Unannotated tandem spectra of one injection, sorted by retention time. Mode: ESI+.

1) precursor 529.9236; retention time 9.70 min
MAJOR (over 40%): 527.383, 521.870, 521.367, 407.299, 262.252, 252.146, 232.124, 221.147, 201.038, 144.078.

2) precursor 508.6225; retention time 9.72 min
MAJOR (over 40%): 506.382. MODERATE (10 to 40%): 506.568, 499.352, 415.309, 373.716, 373.216, 371.160, 284.298, 256.302, 163.111.

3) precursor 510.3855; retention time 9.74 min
MAJOR (over 40%): 508.581. MINOR (up to 10%): 507.574, 499.852, 499.346, 380.804, 334.710, 220.937, 207.851.

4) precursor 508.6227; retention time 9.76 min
MAJOR (over 40%): 506.557, 504.882, 461.244, 425.374, 424.376, 384.751, 371.157, 306.891, 210.113, 146.087.

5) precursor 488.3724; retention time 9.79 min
MAJOR (over 40%): 486.356, 485.292, 473.361, 457.283, 453.305, 351.706, 326.652, 243.927, 243.148, 166.083.

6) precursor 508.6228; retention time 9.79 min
MAJOR (over 40%): 492.551, 424.848, 424.378, 412.739, 374.232, 257.307, 256.262, 229.247, 184.923, 153.120.

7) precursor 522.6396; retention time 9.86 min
MAJOR (over 40%): 520.570, 488.833, 284.301, 270.313, 268.261. MODERATE (10 to 40%): 488.317, 456.826, 393.226, 226.954, 225.066.

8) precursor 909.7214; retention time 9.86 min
MAJOR (over 40%): 362.925, 226.949. MODERATE (10 to 40%): 905.553, 702.878, 634.865, 566.881, 498.900, 430.914, 263.144, 158.970.

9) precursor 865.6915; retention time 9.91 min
MAJOR (over 40%): 226.950. MODERATE (10 to 40%): 785.448, 728.782, 660.797, 430.208, 420.907, 362.951, 283.976, 158.963, 133.088.

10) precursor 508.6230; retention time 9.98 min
MAJOR (over 40%): 506.376, 505.406, 453.796, 439.148, 395.226, 373.989, 353.218, 347.713, 306.895, 256.299.

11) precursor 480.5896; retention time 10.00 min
MAJOR (over 40%): 479.061, 447.166, 444.305, 411.107, 344.149, 343.131, 276.926, 226.951, 140.110, 109.100.

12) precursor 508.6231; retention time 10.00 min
MAJOR (over 40%): 506.558, 443.173, 439.144, 306.890, 284.292, 270.287, 257.303, 256.298, 227.101, 135.104.

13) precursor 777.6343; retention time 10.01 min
MAJOR (over 40%): 775.878, 775.505, 775.452, 774.887, 748.526, 603.522, 472.908, 362.955, 258.134, 226.951.

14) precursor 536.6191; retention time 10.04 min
MAJOR (over 40%): 495.299. MODERATE (10 to 40%): 496.303. MINOR (up to 10%): 497.308, 284.302.

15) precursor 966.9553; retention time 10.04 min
MAJOR (over 40%): 495.570, 495.298, 494.565. MODERATE (10 to 40%): 496.300, 226.951. MINOR (up to 10%): 496.565, 495.383, 492.554, 362.927, 158.964.

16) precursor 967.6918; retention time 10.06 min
MAJOR (over 40%): 495.299, 494.565. MODERATE (10 to 40%): 496.573, 496.305, 495.567, 362.925. MINOR (up to 10%): 537.327, 498.895, 327.905, 226.948.

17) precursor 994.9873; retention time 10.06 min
MAJOR (over 40%): 523.597, 522.597. MODERATE (10 to 40%): 695.770, 566.889, 524.608, 509.408, 418.250, 355.908, 226.952, 216.927.

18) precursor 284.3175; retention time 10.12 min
MAJOR (over 40%): 269.703, 266.284, 243.235, 228.231, 217.086, 170.874, 155.106, 111.118, 105.142, 44.909.

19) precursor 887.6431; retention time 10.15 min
MAJOR (over 40%): 827.559, 575.267, 226.951. MODERATE (10 to 40%): 617.854, 594.328, 515.238, 494.575, 373.258, 284.298, 231.206.

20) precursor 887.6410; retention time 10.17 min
MAJOR (over 40%): 828.541, 827.552, 651.888, 523.611, 515.256, 495.566, 494.564, 306.891, 294.940, 226.953.

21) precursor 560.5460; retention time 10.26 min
MAJOR (over 40%): 558.561, 557.441. MODERATE (10 to 40%): 518.997, 482.177, 424.894, 307.312, 292.136, 226.956, 184.894, 158.962.

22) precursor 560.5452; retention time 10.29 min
MAJOR (over 40%): 558.558, 558.439, 557.434. MODERATE (10 to 40%): 558.501, 526.827, 362.918, 336.840, 226.945, 221.192, 220.937.

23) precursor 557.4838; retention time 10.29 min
MAJOR (over 40%): 555.448, 554.866, 554.374, 524.354, 516.968, 251.970, 243.949, 226.945, 184.889, 109.060.

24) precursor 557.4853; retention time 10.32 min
MAJOR (over 40%): 554.886, 502.150, 352.894, 289.909, 264.121, 217.080, 112.949. MODERATE (10 to 40%): 554.395, 553.873, 422.895.

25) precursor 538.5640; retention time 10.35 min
MAJOR (over 40%): 520.506, 264.268. MODERATE (10 to 40%): 536.604, 536.575, 522.512, 521.511, 282.282, 265.273, 252.264. MINOR (up to 10%): 444.377.

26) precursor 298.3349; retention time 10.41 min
MAJOR (over 40%): 186.154, 185.893, 184.887, 100.079. MODERATE (10 to 40%): 296.287, 296.179, 283.172, 256.924, 182.894.

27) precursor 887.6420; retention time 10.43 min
MAJOR (over 40%): 828.563, 827.547, 575.262, 226.954. MODERATE (10 to 40%): 593.271, 576.267, 533.266, 522.596, 515.241, 459.216.

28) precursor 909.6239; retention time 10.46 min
MAJOR (over 40%): 905.568, 662.299, 226.949. MODERATE (10 to 40%): 906.569, 664.308, 663.308, 634.878, 577.264, 576.268, 522.267.

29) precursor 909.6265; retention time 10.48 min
MAJOR (over 40%): 906.567, 905.567, 663.311, 662.305, 577.269, 226.950. MODERATE (10 to 40%): 576.269, 575.273, 516.250, 430.913.

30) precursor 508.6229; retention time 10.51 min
MAJOR (over 40%): 373.170, 371.164, 306.895, 284.349, 284.302, 270.318, 244.866, 242.286, 205.101, 155.103.

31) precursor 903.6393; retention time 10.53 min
MAJOR (over 40%): 661.304, 575.266. MODERATE (10 to 40%): 662.306, 576.266, 547.269, 520.244, 515.244. MINOR (up to 10%): 663.306, 601.283, 516.247.

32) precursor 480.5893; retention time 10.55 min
MAJOR (over 40%): 478.533, 477.486, 441.295, 415.167, 413.191, 364.340, 343.997, 284.312, 256.292, 149.026.

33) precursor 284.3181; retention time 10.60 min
MAJOR (over 40%): 282.274, 259.870, 220.866, 217.132, 202.868, 197.938, 97.100. MODERATE (10 to 40%): 245.877, 156.180, 82.002.

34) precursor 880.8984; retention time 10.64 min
MAJOR (over 40%): 878.881, 878.793, 827.546, 704.890, 608.773, 488.871, 430.919, 271.834, 226.950, 158.961.

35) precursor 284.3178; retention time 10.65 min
MAJOR (over 40%): 269.098, 266.272, 220.978, 203.990, 184.109, 170.154, 158.968, 121.879, 99.052, 47.952.

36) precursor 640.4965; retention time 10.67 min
MAJOR (over 40%): 638.669, 638.468, 637.963, 630.833, 543.381, 508.804, 371.159, 362.931, 349.186, 226.949.

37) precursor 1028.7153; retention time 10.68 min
MAJOR (over 40%): 1025.740, 970.609, 969.685, 969.622, 909.531, 903.707, 760.816, 537.205, 494.561, 430.905.

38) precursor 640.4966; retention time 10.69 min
MAJOR (over 40%): 638.968, 638.464, 622.794, 576.132, 509.249, 509.191, 507.134, 336.931, 226.951, 173.152.

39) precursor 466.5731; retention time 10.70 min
MAJOR (over 40%): 463.266, 399.187, 284.298, 242.251, 226.945. MODERATE (10 to 40%): 430.947, 424.248, 244.290.

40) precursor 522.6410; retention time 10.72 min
MAJOR (over 40%): 520.579, 389.857, 320.867. MODERATE (10 to 40%): 520.825, 520.419, 519.328, 388.852, 337.847, 270.318, 46.917.

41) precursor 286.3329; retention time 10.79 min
MAJOR (over 40%): 284.293. MODERATE (10 to 40%): 284.334, 243.880, 218.924, 216.924, 208.977, 205.916, 185.993, 179.138, 127.148.

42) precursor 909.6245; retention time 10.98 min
MAJOR (over 40%): 905.568, 663.306, 662.303, 576.267, 226.950. MODERATE (10 to 40%): 907.569, 906.572, 577.269, 516.245, 494.561.

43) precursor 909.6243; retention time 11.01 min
MAJOR (over 40%): 906.569, 905.567, 663.303, 577.271, 226.952. MODERATE (10 to 40%): 664.306, 662.305, 516.245, 494.569, 362.922.

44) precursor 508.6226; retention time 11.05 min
MAJOR (over 40%): 506.559, 506.522, 475.523, 470.356, 371.154, 363.793, 306.898, 256.293, 256.264, 157.079.

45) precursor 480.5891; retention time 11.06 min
MAJOR (over 40%): 478.160, 477.508, 466.996, 413.264, 343.131, 256.251, 226.948, 212.254, 186.890, 117.095.

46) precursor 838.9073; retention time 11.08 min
MAJOR (over 40%): 566.889, 226.952. MODERATE (10 to 40%): 770.858, 703.858, 702.863, 634.875, 430.910, 362.927, 294.936, 227.952.

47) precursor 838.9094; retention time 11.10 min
MAJOR (over 40%): 566.888, 226.952. MODERATE (10 to 40%): 770.851, 702.871, 634.866, 498.902, 430.914, 362.927, 279.185, 158.961.

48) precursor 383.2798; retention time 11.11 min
MAJOR (over 40%): 342.222. MODERATE (10 to 40%): 345.229, 344.221, 343.225, 315.209. MINOR (up to 10%): 341.358, 324.319, 317.213, 273.155, 260.152.

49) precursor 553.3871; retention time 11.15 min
MAJOR (over 40%): 498.284, 497.280. MODERATE (10 to 40%): 553.385, 550.626, 441.214. MINOR (up to 10%): 551.630, 551.364, 499.283, 494.562, 226.949.

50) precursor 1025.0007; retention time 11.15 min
MAJOR (over 40%): 494.565. MODERATE (10 to 40%): 495.569, 226.952. MINOR (up to 10%): 666.777, 549.191, 509.139, 492.415, 430.909, 362.924, 242.924.

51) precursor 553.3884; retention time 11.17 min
MAJOR (over 40%): 498.283, 497.279. MODERATE (10 to 40%): 553.382, 550.626. MINOR (up to 10%): 551.616, 551.366, 550.588, 515.297, 499.279, 441.218.

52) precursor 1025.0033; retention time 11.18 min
MAJOR (over 40%): 495.573, 494.565. MODERATE (10 to 40%): 711.095, 496.566, 388.448, 226.955. MINOR (up to 10%): 509.259, 437.253, 401.278, 198.955.

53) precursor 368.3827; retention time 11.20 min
MAJOR (over 40%): 326.343, 282.314. MODERATE (10 to 40%): 327.345, 308.332, 283.318. MINOR (up to 10%): 366.369, 325.330, 301.179, 215.207, 184.889.

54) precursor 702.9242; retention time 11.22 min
MAJOR (over 40%): 430.915, 226.952. MODERATE (10 to 40%): 699.473, 669.472, 566.894, 498.901, 362.928, 158.964. MINOR (up to 10%): 700.001, 634.869.

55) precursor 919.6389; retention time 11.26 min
MAJOR (over 40%): 597.257, 226.950. MODERATE (10 to 40%): 907.535, 569.238, 555.240, 542.228, 539.242, 495.562, 430.923, 158.961.

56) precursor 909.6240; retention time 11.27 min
MAJOR (over 40%): 906.568, 905.568. MODERATE (10 to 40%): 904.567, 770.841, 608.289, 607.287, 522.246, 521.249, 520.241, 226.948.

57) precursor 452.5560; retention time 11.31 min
MAJOR (over 40%): 414.262, 414.003, 389.329, 385.193, 355.839, 242.291, 232.736, 228.279, 224.246, 162.831.

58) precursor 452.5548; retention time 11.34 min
MAJOR (over 40%): 450.718, 371.165, 302.188, 262.022, 261.018, 256.289, 226.951, 214.256, 184.893, 184.236.

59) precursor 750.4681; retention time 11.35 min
MAJOR (over 40%): 709.380. MODERATE (10 to 40%): 748.531, 747.843, 746.836, 712.377, 711.382, 710.377, 709.523, 495.564, 226.950.

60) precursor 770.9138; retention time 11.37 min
MAJOR (over 40%): 226.951. MODERATE (10 to 40%): 634.878, 566.887, 522.599, 498.905, 494.569, 430.916, 362.929, 200.953, 158.963.

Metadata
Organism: Cyanobacteria
Instrument: maXis
Study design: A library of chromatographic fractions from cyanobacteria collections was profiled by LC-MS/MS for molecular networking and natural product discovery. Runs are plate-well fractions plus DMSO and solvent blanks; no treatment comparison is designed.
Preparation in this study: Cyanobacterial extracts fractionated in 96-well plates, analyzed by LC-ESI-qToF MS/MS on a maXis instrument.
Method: LC-ESI-qToF MS/MS, maXis
Data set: Cyanobacteria
